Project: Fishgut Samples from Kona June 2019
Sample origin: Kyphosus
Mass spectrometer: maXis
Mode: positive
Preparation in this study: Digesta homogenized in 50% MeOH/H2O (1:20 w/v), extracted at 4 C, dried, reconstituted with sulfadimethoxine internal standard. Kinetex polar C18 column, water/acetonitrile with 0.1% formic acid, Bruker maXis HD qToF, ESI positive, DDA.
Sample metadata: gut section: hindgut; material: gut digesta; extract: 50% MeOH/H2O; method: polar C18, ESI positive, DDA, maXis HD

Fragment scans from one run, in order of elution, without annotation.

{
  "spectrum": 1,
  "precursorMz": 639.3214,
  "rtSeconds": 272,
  "mz": [166.087, 343.166, 344.173, 345.180, 346.184, 468.250, 469.253, 470.266, 471.269, 515.245, 516.253, 517.256, 639.321],
  "intensity": [2, 42, 100, 58, 9, 23, 7, 44, 9, 10, 29, 7, 30]
}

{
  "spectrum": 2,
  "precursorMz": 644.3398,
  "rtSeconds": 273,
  "mz": [98.060, 166.086, 180.102, 343.165, 344.173, 345.181, 346.184, 347.186, 470.265, 471.268, 472.272, 516.253, 517.256, 518.254, 641.336, 642.339, 644.340],
  "intensity": [3, 6, 3, 4, 12, 92, 24, 3, 90, 30, 5, 54, 20, 6, 100, 53, 3]
}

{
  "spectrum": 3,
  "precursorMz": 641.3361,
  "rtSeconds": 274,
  "mz": [166.087, 180.102, 285.160, 343.166, 344.173, 345.180, 346.184, 468.250, 469.253, 470.265, 471.269, 472.271, 515.245, 516.253, 517.256, 518.254, 639.321, 641.336],
  "intensity": [3, 2, 2, 45, 100, 68, 13, 23, 7, 50, 15, 2, 10, 33, 11, 3, 31, 59]
}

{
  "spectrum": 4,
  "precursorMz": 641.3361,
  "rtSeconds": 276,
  "mz": [98.060, 166.086, 180.103, 343.166, 344.173, 345.180, 346.184, 379.247, 468.249, 469.252, 470.265, 471.269, 472.270, 515.245, 516.253, 517.255, 518.254, 639.321, 641.336],
  "intensity": [2, 3, 3, 47, 100, 72, 12, 3, 23, 7, 58, 18, 4, 11, 36, 12, 4, 32, 66]
}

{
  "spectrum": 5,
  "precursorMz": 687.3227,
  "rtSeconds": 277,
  "mz": [98.060, 148.076, 166.087, 180.100, 208.043, 210.058, 273.159, 274.165, 289.140, 291.169, 333.129, 337.158, 343.168, 344.170, 345.182, 346.185, 355.168, 375.137, 379.246, 397.125, 498.206, 499.214, 500.224, 516.252, 517.254, 518.254, 562.202, 687.323],
  "intensity": [3, 5, 4, 4, 3, 2, 9, 3, 5, 3, 5, 5, 2, 4, 59, 15, 3, 3, 6, 8, 3, 2, 3, 100, 26, 10, 3, 72]
}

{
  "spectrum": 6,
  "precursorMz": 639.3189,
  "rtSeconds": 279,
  "mz": [343.166, 344.172, 345.176, 379.246, 464.214, 465.223, 466.236, 467.238, 468.245, 469.257, 470.259, 514.235, 515.239, 516.251, 591.318, 637.306, 639.321],
  "intensity": [100, 69, 17, 4, 4, 3, 7, 5, 4, 11, 4, 4, 2, 3, 4, 11, 16]
}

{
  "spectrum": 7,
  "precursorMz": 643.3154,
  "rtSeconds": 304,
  "mz": [150.092, 180.102, 210.059, 275.176, 276.178, 291.116, 291.170, 293.187, 301.156, 335.145, 336.145, 343.166, 344.172, 345.179, 363.249, 375.138, 375.216, 379.243, 391.183, 429.168, 431.184, 440.203, 500.221, 501.227, 502.224, 516.241, 641.336, 643.314],
  "intensity": [10, 18, 10, 35, 6, 6, 5, 9, 5, 24, 8, 5, 10, 11, 6, 37, 11, 17, 5, 5, 5, 9, 100, 39, 16, 6, 11, 34]
}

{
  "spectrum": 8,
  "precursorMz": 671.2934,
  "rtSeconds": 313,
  "mz": [148.076, 150.091, 166.069, 166.084, 168.047, 168.102, 210.059, 273.159, 274.164, 275.177, 279.153, 289.137, 291.170, 293.187, 321.164, 322.166, 333.127, 334.130, 335.143, 337.140, 339.174, 375.137, 376.141, 381.130, 382.132, 546.208, 547.211, 671.296],
  "intensity": [40, 68, 28, 20, 18, 25, 91, 58, 13, 54, 15, 30, 40, 22, 100, 16, 38, 12, 36, 12, 57, 50, 19, 85, 21, 80, 38, 25]
}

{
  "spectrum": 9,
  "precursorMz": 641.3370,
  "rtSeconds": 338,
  "mz": [124.076, 180.102, 181.105, 303.171, 304.174, 345.183, 351.174, 516.252],
  "intensity": [2, 100, 10, 30, 5, 2, 4, 5]
}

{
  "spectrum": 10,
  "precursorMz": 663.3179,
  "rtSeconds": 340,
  "mz": [146.058, 148.076, 180.101, 194.062, 202.084, 203.087, 281.165, 313.153, 314.157, 315.169, 316.167, 325.152, 326.152, 327.169, 361.157, 362.158, 373.157, 543.284, 663.317],
  "intensity": [6, 3, 8, 24, 100, 9, 4, 74, 9, 52, 5, 30, 9, 17, 86, 15, 28, 4, 25]
}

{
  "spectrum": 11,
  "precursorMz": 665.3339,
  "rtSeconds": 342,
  "mz": [148.073, 180.100, 194.062, 195.062, 200.039, 202.084, 203.087, 313.151, 315.169, 316.172, 317.175, 325.151, 327.167, 347.260, 361.156, 362.158, 373.154, 374.161, 663.317, 665.334],
  "intensity": [5, 6, 15, 4, 6, 90, 14, 17, 74, 20, 5, 4, 16, 6, 100, 15, 27, 4, 8, 44]
}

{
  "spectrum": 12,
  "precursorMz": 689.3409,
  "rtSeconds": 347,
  "mz": [180.102, 181.106, 301.153, 349.156, 351.174, 352.174, 516.246],
  "intensity": [100, 10, 5, 8, 13, 3, 3]
}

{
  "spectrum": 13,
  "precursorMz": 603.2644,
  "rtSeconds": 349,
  "mz": [120.958, 134.981, 142.938, 173.148, 229.146, 367.339, 389.321, 407.329, 408.329, 425.341, 426.344, 442.281, 487.285, 493.335, 494.335, 505.303],
  "intensity": [6, 15, 4, 6, 7, 9, 4, 100, 21, 22, 7, 7, 12, 8, 6, 5]
}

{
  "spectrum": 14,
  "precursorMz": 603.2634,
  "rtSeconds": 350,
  "mz": [120.957, 134.982, 171.117, 367.333, 389.320, 390.323, 407.329, 408.330, 409.332, 425.340, 426.341, 442.288, 487.284, 493.324, 505.295, 548.305],
  "intensity": [6, 11, 4, 6, 11, 3, 100, 35, 10, 18, 6, 4, 12, 9, 9, 4]
}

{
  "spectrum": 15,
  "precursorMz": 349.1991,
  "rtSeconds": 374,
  "mz": [107.049, 108.052, 133.063, 139.076, 168.104, 179.143, 349.198],
  "intensity": [36, 5, 7, 4, 4, 10, 100]
}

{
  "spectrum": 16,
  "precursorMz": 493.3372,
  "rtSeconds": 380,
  "mz": [83.086, 86.097, 95.085, 125.000, 165.092, 184.074, 185.079, 237.224, 239.237, 313.274, 314.276, 414.298, 423.239, 431.255],
  "intensity": [2, 4, 3, 5, 2, 100, 6, 2, 15, 23, 7, 3, 2, 3]
}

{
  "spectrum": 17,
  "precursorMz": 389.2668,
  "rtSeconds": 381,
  "mz": [371.257, 389.265],
  "intensity": [10, 100]
}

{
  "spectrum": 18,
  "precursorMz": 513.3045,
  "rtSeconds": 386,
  "mz": [104.106, 149.097, 181.084, 189.088, 203.106, 218.115, 258.013, 260.013, 313.278, 390.276, 437.288, 459.246, 511.293, 513.303],
  "intensity": [11, 5, 6, 6, 6, 5, 23, 26, 9, 5, 5, 7, 6, 100]
}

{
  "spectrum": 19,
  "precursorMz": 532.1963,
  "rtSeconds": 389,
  "mz": [443.119, 445.121, 530.187, 532.190],
  "intensity": [5, 4, 97, 100]
}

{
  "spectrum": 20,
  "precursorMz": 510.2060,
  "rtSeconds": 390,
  "mz": [139.111, 146.060, 162.068, 163.075, 175.075, 178.087, 180.102, 189.091, 201.090, 202.099, 203.107, 215.106, 217.123, 218.119, 228.986, 230.984, 240.985, 242.986, 246.012, 248.011, 258.013, 259.015, 260.011, 260.129, 261.013, 288.023, 290.022, 386.269],
  "intensity": [7, 9, 5, 5, 7, 14, 10, 6, 7, 11, 20, 4, 5, 6, 22, 19, 6, 5, 5, 5, 100, 11, 91, 5, 9, 6, 6, 8]
}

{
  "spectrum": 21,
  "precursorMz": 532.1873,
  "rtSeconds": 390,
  "mz": [443.121, 445.118, 530.187, 532.187],
  "intensity": [4, 3, 97, 100]
}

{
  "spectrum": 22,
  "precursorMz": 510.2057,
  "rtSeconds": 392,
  "mz": [139.112, 146.060, 162.068, 166.087, 175.076, 178.087, 179.093, 180.102, 189.091, 201.091, 202.098, 203.107, 215.107, 218.119, 228.986, 230.984, 240.985, 242.985, 243.138, 248.011, 258.012, 259.015, 260.011, 261.013, 262.144, 288.024, 290.020, 386.269],
  "intensity": [7, 13, 7, 5, 6, 13, 5, 10, 7, 9, 13, 22, 6, 8, 24, 23, 7, 6, 5, 7, 100, 11, 98, 10, 5, 8, 7, 9]
}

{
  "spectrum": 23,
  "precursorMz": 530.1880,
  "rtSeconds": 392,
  "mz": [196.077, 198.974, 443.123, 444.125, 445.117, 446.123, 450.258, 459.341, 487.253, 517.175, 527.265, 530.188],
  "intensity": [1, 1, 3, 1, 3, 1, 1, 1, 1, 1, 1, 100]
}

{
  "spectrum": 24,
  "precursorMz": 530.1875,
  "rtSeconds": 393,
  "mz": [443.116, 445.128, 446.115, 517.164, 527.255, 530.187],
  "intensity": [5, 4, 2, 2, 2, 100]
}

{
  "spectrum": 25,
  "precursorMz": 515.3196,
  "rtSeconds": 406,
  "mz": [80.950, 162.066, 198.974, 203.107, 230.984, 242.986, 260.010, 261.012, 423.188, 424.193, 425.200, 513.300, 515.319],
  "intensity": [5, 4, 26, 5, 7, 6, 25, 7, 40, 14, 4, 12, 100]
}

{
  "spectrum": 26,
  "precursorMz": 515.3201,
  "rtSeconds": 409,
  "mz": [98.982, 175.074, 198.975, 230.983, 260.010, 423.189, 513.326, 515.321],
  "intensity": [3, 3, 16, 9, 23, 13, 3, 100]
}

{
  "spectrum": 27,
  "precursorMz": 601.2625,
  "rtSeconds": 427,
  "mz": [198.972, 270.985, 345.018, 601.262],
  "intensity": [2, 9, 1, 100]
}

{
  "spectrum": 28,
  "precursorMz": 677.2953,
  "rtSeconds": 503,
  "mz": [239.050, 295.109, 337.025, 351.226, 393.087, 469.115, 525.183, 526.181, 581.174, 581.243, 582.246, 583.256, 637.305, 638.307, 639.314],
  "intensity": [4, 3, 13, 3, 20, 2, 26, 7, 2, 100, 35, 4, 64, 21, 2]
}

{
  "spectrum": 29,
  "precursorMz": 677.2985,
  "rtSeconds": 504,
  "mz": [147.118, 239.046, 337.026, 351.230, 393.088, 394.083, 469.119, 525.179, 526.182, 581.243, 582.245, 583.247, 637.304, 638.311, 639.313, 675.468],
  "intensity": [3, 5, 15, 4, 22, 3, 2, 28, 8, 100, 30, 4, 53, 20, 4, 4]
}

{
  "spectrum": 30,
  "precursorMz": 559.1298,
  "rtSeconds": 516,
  "mz": [301.056, 559.132],
  "intensity": [7, 100]
}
